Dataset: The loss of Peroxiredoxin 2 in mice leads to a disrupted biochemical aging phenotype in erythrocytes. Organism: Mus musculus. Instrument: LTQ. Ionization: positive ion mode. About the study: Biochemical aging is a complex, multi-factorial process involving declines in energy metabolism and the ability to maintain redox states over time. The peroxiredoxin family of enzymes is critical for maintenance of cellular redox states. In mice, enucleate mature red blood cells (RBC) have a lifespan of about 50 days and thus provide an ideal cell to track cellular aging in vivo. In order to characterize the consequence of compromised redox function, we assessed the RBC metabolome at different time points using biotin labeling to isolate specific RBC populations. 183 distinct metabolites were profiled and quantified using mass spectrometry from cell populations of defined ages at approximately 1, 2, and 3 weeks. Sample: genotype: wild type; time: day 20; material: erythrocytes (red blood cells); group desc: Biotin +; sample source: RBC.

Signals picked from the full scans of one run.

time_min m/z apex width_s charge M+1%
4.79 158.2 8.9e4 2 - -
4.79 662.1 8.6e4 2 - -
4.79 673.5 4.6e5 2 - -
4.79 564.3 3.2e5 2 - -
4.79 565.1 2.8e5 2 - -
4.79 557.7 2.3e5 2 1 45
4.79 669.9 1.3e5 2 1 59
4.79 554.2 9.3e4 2 1 53
4.79 663.2 8.5e4 2 - -
4.79 837.6 8.0e4 2 - -
4.79 659.6 7.8e4 2 - -
4.79 568.6 7.8e4 2 - -
4.79 654.5 7.1e4 2 - -
4.80 682.3 4.7e5 2 1 57
4.80 572.4 3.5e5 2 1 43
4.80 571.7 3.4e5 2 - -
4.80 837.2 1.3e5 2 - -
4.80 675.4 1.2e5 2 - -
4.80 668.6 1.0e5 2 - -
4.80 581.2 7.7e4 3 - -
4.80 563.2 5.9e4 3 - -
4.80 839.4 5.8e4 2 - -
4.80 561.4 5.7e4 2 - -
4.81 586.3 4.3e5 2 - -
4.81 691.1 4.3e5 2 1 63
4.81 699.9 4.3e5 2 - -
4.81 579.0 3.7e5 2 - -
4.81 692.9 2.0e5 2 1 29
4.81 256.0 1.5e5 3 1 24
4.81 696.4 1.5e5 2 - -
4.81 244.2 1.1e5 2 - -
4.81 687.9 1.1e5 2 1 48
4.81 677.4 9.6e4 2 - -
4.81 686.1 7.7e4 2 - -
4.81 865.9 5.8e4 1 1 24
4.81 708.7 4.6e5 1 - -
4.81 700.8 4.0e5 2 1 69
4.81 593.5 3.8e5 2 - -
4.81 594.4 3.7e5 2 - -
4.81 587.1 3.4e5 2 1 59
4.81 595.2 2.4e5 2 - -
4.81 705.2 1.7e5 2 1 35
4.81 870.2 1.6e5 2 1 48
4.81 698.5 1.2e5 2 - -
4.81 881.1 1.1e5 2 - -
4.81 576.4 1.1e5 2 1 38
4.81 707.2 8.5e4 2 - -
4.81 872.2 8.2e4 2 - -
4.81 577.7 7.9e4 3 - -
4.81 689.7 7.4e4 3 - -
4.81 585.0 6.8e4 2 - -
4.81 872.9 5.6e4 2 1 41
4.82 608.4 5.8e5 2 1 61
4.82 717.6 5.3e5 2 - -
4.82 616.3 4.8e5 2 1 46
4.82 600.9 4.4e5 2 - -
4.82 601.8 4.4e5 2 1 43
4.82 593.8 2.9e5 3 - -
4.82 710.7 2.5e5 2 1 29
4.82 598.2 1.8e5 2 - -
4.82 605.5 1.7e5 2 - -
4.82 892.2 1.7e5 2 - -
4.82 719.4 1.5e5 2 - -
4.82 591.0 1.4e5 2 - -
4.82 448.0 1.2e5 2 1 26
4.82 893.6 1.2e5 1 - -
4.82 722.6 9.2e4 2 1 50
4.82 731.5 7.7e4 2 - -
4.82 596.5 7.6e4 2 - -
4.82 703.2 6.9e4 2 - -
4.82 887.8 6.5e4 2 - -
4.82 724.9 6.1e4 2 - -
4.83 726.3 3.9e5 2 1 66
4.83 735.1 3.9e5 2 - -
4.83 610.1 2.7e5 2 - -
4.83 737.1 2.0e5 2 1 28
4.83 606.0 1.7e5 2 - -
4.83 714.2 1.5e5 2 - -
4.83 604.1 1.2e5 2 - -
4.83 903.3 1.1e5 2 1 87
4.83 715.9 1.0e5 3 1 39
4.83 624.7 9.4e4 4 - -
4.83 611.5 8.4e4 2 - -
4.83 623.0 5.5e5 2 1 65
4.83 631.1 4.2e5 2 1 29
4.83 743.9 3.3e5 2 - -
4.83 744.9 2.8e5 2 - -
4.83 752.7 2.7e5 2 - -
4.83 745.8 2.2e5 2 1 30
4.83 740.5 2.0e5 2 - -
4.83 620.1 1.6e5 1 - -
4.83 749.2 1.6e5 2 - -
4.83 621.0 1.3e5 1 1 55
4.83 627.5 1.3e5 2 - -
4.83 542.9 1.0e5 2 - -
4.83 626.3 8.2e4 2 - -
4.83 739.0 7.8e4 1 - -
4.83 228.2 6.7e4 2 - -
4.83 614.5 6.3e4 1 - -
4.84 637.8 6.5e5 2 1 44
